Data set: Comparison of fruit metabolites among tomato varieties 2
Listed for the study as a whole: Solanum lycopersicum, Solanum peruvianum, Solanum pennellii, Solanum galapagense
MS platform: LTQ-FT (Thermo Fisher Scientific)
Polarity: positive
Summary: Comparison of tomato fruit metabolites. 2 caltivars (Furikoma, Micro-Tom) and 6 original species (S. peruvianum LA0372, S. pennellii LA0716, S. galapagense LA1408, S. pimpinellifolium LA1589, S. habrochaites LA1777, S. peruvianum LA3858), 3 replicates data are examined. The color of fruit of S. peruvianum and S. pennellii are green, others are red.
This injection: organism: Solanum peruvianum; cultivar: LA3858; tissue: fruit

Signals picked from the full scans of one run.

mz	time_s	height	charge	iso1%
236.184	2030	6.3e4	-	-
818.913	2032	1.4e4	-	-
239.212	2032	1.3e4	-	-
810.445	2032	6.7e3	-	-
377.041	2034	7.2e4	-	-
379.038	2034	6.8e4	1	7
376.042	2034	3.4e4	-	-
540.604	2034	1.7e4	-	-
609.298	2034	1.1e4	-	-
469.348	2034	8.1e3	-	-
810.432	2036	1.3e4	1	36
1101.661	2036	7.5e3	-	-
280.248	2040	2.4e4	-	-
266.235	2040	2.3e4	-	-
759.557	2040	1.5e4	-	-
609.308	2040	5.9e3	-	-
294.264	2043	5.9e4	-	-
271.188	2043	5.7e4	1	23
1123.639	2043	1.1e4	-	-
239.212	2043	1.0e4	-	-
266.225	2043	6.4e3	-	-
404.207	2045	5.4e4	-	-
762.210	2045	4.6e4	1	32
142.097	2045	4.1e4	-	-
995.454	2045	3.8e4	1	52
287.162	2045	2.2e4	-	-
249.209	2045	6.6e3	-	-
790.379	2047	3.3e4	-	-
811.307	2047	1.7e4	-	-
404.201	2047	6.7e3	-	-
280.248	2048	3.7e4	-	-
541.281	2048	3.1e4	-	-
336.274	2048	1.4e4	-	-
350.290	2048	1.2e4	-	-
718.538	2048	1.0e4	-	-
271.188	2050	8.1e4	1	16
142.097	2050	3.9e4	-	-
287.162	2050	2.6e4	-	-
759.589	2050	7.6e3	-	-
294.264	2052	6.3e4	1	17
380.028	2053	1.9e4	-	-
759.556	2053	1.4e4	-	-
541.615	2053	1.1e4	-	-
376.045	2055	8.1e3	-	-
249.204	2057	2.0e4	-	-
198.185	2057	1.1e4	-	-
782.568	2058	1.4e4	-	-
540.938	2058	1.2e4	-	-
380.036	2058	8.1e3	-	-
379.038	2060	6.4e4	-	-
757.557	2060	1.5e4	-	-
1125.684	2060	1.2e4	-	-
253.089	2066	7.0e4	-	-
469.353	2066	4.6e4	-	-
143.118	2066	1.7e4	-	-
294.112	2068	7.8e4	-	-
253.079	2070	2.7e4	-	-
309.998	2070	2.3e4	-	-
861.359	2071	8.0e4	1	60
379.038	2071	7.1e4	-	-
381.035	2071	2.6e4	-	-
224.186	2078	1.1e4	-	-
610.296	2078	9.8e3	-	-
540.955	2078	7.1e3	-	-
239.212	2079	1.4e4	-	-
714.551	2079	1.1e4	-	-
280.248	2079	9.3e3	-	-
469.353	2081	3.4e4	-	-
271.188	2081	1.3e4	-	-
377.041	2082	7.2e4	-	-
476.270	2082	1.5e4	-	-
1141.658	2082	9.0e3	-	-
810.381	2084	1.5e4	-	-
249.206	2089	5.6e4	-	-
382.029	2091	1.4e4	-	-
143.118	2092	1.2e4	-	-
379.044	2092	4.2e3	-	-
426.262	2094	2.5e4	-	-
810.882	2094	1.2e4	-	-
271.188	2096	1.4e4	-	-
541.281	2098	2.9e4	-	-
224.186	2098	1.2e4	-	-
343.266	2099	7.8e3	-	-
379.038	2101	7.5e4	-	-
759.557	2101	1.6e4	-	-
541.615	2101	9.8e3	-	-
249.204	2101	6.7e3	-	-
198.185	2103	1.1e4	-	-
709.480	2103	9.3e3	-	-
759.542	2103	8.0e3	-	-
1120.728	2105	1.0e4	-	-
280.248	2105	8.6e3	-	-
1119.690	2105	7.2e3	-	-
609.309	2105	4.7e3	-	-
266.233	2106	6.5e4	-	-
142.098	2108	3.9e4	-	-
377.041	2110	8.0e4	-	-
469.354	2110	4.0e4	-	-
541.281	2110	3.0e4	-	-
308.001	2110	2.1e4	-	-
